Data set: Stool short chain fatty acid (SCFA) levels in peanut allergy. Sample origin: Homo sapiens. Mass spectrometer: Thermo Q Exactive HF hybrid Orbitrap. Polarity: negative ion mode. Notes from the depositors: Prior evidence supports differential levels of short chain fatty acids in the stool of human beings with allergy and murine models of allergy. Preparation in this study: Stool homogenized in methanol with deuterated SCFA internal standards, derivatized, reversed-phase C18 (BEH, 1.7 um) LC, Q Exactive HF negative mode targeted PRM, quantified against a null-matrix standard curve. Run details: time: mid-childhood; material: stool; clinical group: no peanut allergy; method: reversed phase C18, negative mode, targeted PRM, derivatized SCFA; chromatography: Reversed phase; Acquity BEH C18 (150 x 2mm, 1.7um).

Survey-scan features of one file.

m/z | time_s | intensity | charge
324.9429 | 281 | 6.0e3 | -
249.9050 | 281 | 5.9e3 | -
215.9263 | 281 | 5.8e3 | -
425.1323 | 281 | 1.4e4 | -
326.8548 | 281 | 7.9e3 | -
336.8913 | 281 | 6.7e3 | -
460.8576 | 282 | 7.6e3 | -
383.8519 | 282 | 7.3e3 | -
329.9076 | 282 | 5.3e3 | -
365.9027 | 282 | 6.6e3 | -
231.9555 | 282 | 6.2e3 | -
314.8744 | 282 | 6.0e3 | -
182.9210 | 283 | 2.2e4 | -
199.0020 | 283 | 1.2e4 | -
165.9300 | 283 | 7.0e3 | -
322.0796 | 283 | 5.6e3 | -
278.9714 | 283 | 7.7e3 | -
281.8551 | 283 | 6.6e3 | -
322.9140 | 283 | 6.0e3 | -
318.9526 | 283 | 5.9e3 | -
226.8996 | 283 | 5.7e3 | -
463.8965 | 283 | 5.3e3 | -
251.0787 | 283 | 2.6e4 | -
316.8877 | 283 | 1.7e4 | -
312.9357 | 283 | 1.0e4 | -
299.1504 | 283 | 9.5e3 | -
317.0933 | 283 | 8.2e3 | -
400.9097 | 283 | 5.5e3 | -
337.8944 | 283 | 5.1e3 | -
181.1538 | 284 | 3.1e4 | -
276.9222 | 284 | 7.9e3 | -
187.9340 | 284 | 7.3e3 | -
333.8959 | 284 | 7.2e3 | -
366.9311 | 284 | 6.9e3 | -
356.9413 | 284 | 5.7e3 | -
267.9091 | 284 | 5.3e3 | -
210.0518 | 284 | 3.5e4 | -
174.9147 | 284 | 2.6e4 | -
235.8623 | 284 | 1.9e4 | -
180.9296 | 284 | 1.2e4 | -
249.1420 | 284 | 8.9e3 | -
222.8858 | 284 | 8.9e3 | -
184.8950 | 284 | 6.9e3 | -
244.9603 | 284 | 6.9e3 | -
259.9195 | 284 | 6.5e3 | -
171.0292 | 284 | 6.4e3 | -
357.8578 | 284 | 6.3e3 | -
230.8999 | 284 | 6.3e3 | -
433.8372 | 284 | 6.0e3 | -
182.9211 | 284 | 2.2e4 | -
339.0314 | 284 | 1.6e4 | -
333.0145 | 284 | 8.5e3 | -
183.9127 | 284 | 7.5e3 | -
390.8925 | 284 | 7.0e3 | -
347.9425 | 284 | 6.5e3 | -
264.9288 | 284 | 5.9e3 | -
249.0618 | 284 | 5.5e3 | -
411.9089 | 284 | 5.2e3 | -
271.0439 | 284 | 3.3e4 | -
427.1476 | 284 | 9.2e3 | -
211.9079 | 284 | 7.4e3 | -
228.9635 | 284 | 7.3e3 | -
393.9845 | 284 | 7.2e3 | -
215.9264 | 284 | 6.6e3 | -
401.0021 | 284 | 5.7e3 | -
168.9196 | 284 | 5.5e3 | -
292.0692 | 284 | 5.4e3 | -
445.8455 | 285 | 5.6e3 | -
195.9067 | 285 | 6.8e3 | -
197.0427 | 285 | 5.4e3 | -
289.8905 | 285 | 5.2e3 | -
190.9041 | 286 | 5.1e3 | -
222.9194 | 286 | 6.4e3 | -
248.9096 | 286 | 7.5e3 | -
268.0942 | 286 | 7.0e3 | -
154.9457 | 286 | 5.7e3 | -
336.8912 | 286 | 5.1e3 | -
199.8991 | 286 | 2.0e4 | -
333.8955 | 286 | 1.0e4 | -
233.1224 | 286 | 7.6e3 | -
192.8900 | 286 | 6.7e3 | -
165.9300 | 286 | 5.6e3 | -
227.9666 | 286 | 5.1e3 | -
229.9877 | 287 | 3.0e4 | -
218.9702 | 287 | 8.1e3 | -
365.9025 | 287 | 7.5e3 | -
198.8849 | 287 | 7.0e3 | -
155.8734 | 287 | 6.2e3 | -
386.1212 | 287 | 5.9e3 | -
297.9754 | 287 | 5.4e3 | -
180.8123 | 287 | 1.0e4 | -
196.9465 | 287 | 1.0e4 | -
395.9618 | 287 | 8.7e3 | -
230.8999 | 287 | 7.6e3 | -
287.9130 | 287 | 7.5e3 | -
243.0109 | 287 | 7.3e3 | -
387.8764 | 287 | 6.9e3 | -
317.8924 | 287 | 6.2e3 | -
244.8882 | 287 | 6.0e3 | -
199.8993 | 288 | 1.7e4 | -
423.8436 | 288 | 7.3e3 | -
168.9196 | 288 | 5.7e3 | -
347.9426 | 288 | 7.2e3 | -
303.9323 | 288 | 7.2e3 | -
266.0898 | 288 | 7.9e3 | -
481.8773 | 288 | 6.0e3 | -
260.0446 | 288 | 8.2e3 | -
282.8801 | 288 | 7.1e3 | -
207.0509 | 288 | 6.2e3 | -
460.8574 | 288 | 5.2e3 | -
320.9587 | 288 | 5.0e3 | -
174.9979 | 289 | 1.4e4 | -
235.9925 | 289 | 1.0e4 | -
329.8388 | 289 | 7.0e3 | -
169.0500 | 289 | 6.5e3 | -
227.9667 | 289 | 6.4e3 | -
287.0637 | 289 | 2.0e4 | -
293.0896 | 289 | 1.6e4 | -
254.9417 | 289 | 6.1e3 | -
270.9488 | 289 | 5.8e3 | -
255.8223 | 289 | 5.5e3 | -
323.9096 | 289 | 5.4e3 | -
292.0556 | 289 | 1.2e4 | -
268.0579 | 289 | 2.7e4 | -
277.9067 | 289 | 7.4e3 | -
181.0172 | 289 | 7.0e3 | -
316.8970 | 289 | 6.2e3 | -
336.0455 | 289 | 5.3e3 | -
180.9292 | 290 | 1.3e4 | -
274.9606 | 290 | 5.9e3 | -
154.9228 | 290 | 5.6e3 | -
174.9144 | 290 | 2.6e4 | -
259.9195 | 290 | 8.0e3 | -
463.8964 | 290 | 6.3e3 | -
235.8618 | 290 | 1.8e4 | -
320.8913 | 290 | 7.3e3 | -
366.8702 | 290 | 5.9e3 | -
211.9142 | 290 | 5.0e3 | -
163.8967 | 290 | 7.9e3 | -
400.9098 | 290 | 6.7e3 | -
384.8629 | 290 | 5.3e3 | -
281.8551 | 291 | 6.7e3 | -
240.9029 | 291 | 5.3e3 | -
182.9212 | 291 | 1.8e4 | -
308.1256 | 291 | 1.0e4 | -
318.9525 | 291 | 6.6e3 | -
393.8500 | 291 | 5.2e3 | -
183.9126 | 291 | 8.3e3 | -
155.8734 | 291 | 6.3e3 | -
314.8743 | 292 | 6.7e3 | -
322.9141 | 292 | 6.6e3 | -
186.9334 | 292 | 5.6e3 | -
353.8569 | 292 | 7.5e3 | -
315.1105 | 292 | 6.9e3 | -
266.9100 | 292 | 5.0e3 | -
255.8223 | 292 | 7.4e3 | -
215.9264 | 292 | 7.3e3 | -
265.9280 | 292 | 5.7e3 | -
314.9244 | 293 | 1.1e4 | -
197.0428 | 293 | 6.9e3 | -
244.8882 | 293 | 6.1e3 | -
320.8646 | 293 | 6.0e3 | -
213.8874 | 293 | 6.0e3 | -
329.8388 | 293 | 5.4e3 | -
301.8784 | 293 | 5.4e3 | -
222.9156 | 293 | 5.3e3 | -
182.9211 | 293 | 1.7e4 | -
166.0138 | 293 | 9.1e3 | -
242.8764 | 293 | 7.2e3 | -
400.9099 | 293 | 6.8e3 | -
168.9232 | 293 | 6.4e3 | -
191.1073 | 293 | 5.9e3 | -
308.9074 | 293 | 5.7e3 | -
226.1105 | 293 | 5.6e3 | -
198.8851 | 293 | 5.2e3 | -
366.8880 | 293 | 8.4e3 | -
300.9196 | 293 | 6.1e3 | -
326.8549 | 293 | 6.3e3 | -
249.9050 | 293 | 6.3e3 | -
390.8925 | 293 | 5.9e3 | -
276.9224 | 294 | 9.1e3 | -
165.0186 | 294 | 1.2e4 | -
169.0863 | 294 | 6.5e3 | -
380.9233 | 294 | 5.0e3 | -
334.8810 | 294 | 6.4e3 | -
414.8904 | 294 | 5.9e3 | -
256.9374 | 294 | 5.4e3 | -
254.9417 | 294 | 5.3e3 | -
250.8843 | 294 | 5.3e3 | -
278.8535 | 294 | 5.1e3 | -
290.8738 | 294 | 6.8e3 | -
333.8956 | 294 | 6.5e3 | -
236.1040 | 294 | 6.3e3 | -
226.9005 | 294 | 5.9e3 | -
225.0619 | 294 | 5.7e3 | -
199.8993 | 295 | 1.6e4 | -
185.0272 | 295 | 7.6e3 | -
186.8876 | 295 | 5.7e3 | -
376.9044 | 295 | 5.3e3 | -
271.9022 | 295 | 8.2e3 | -
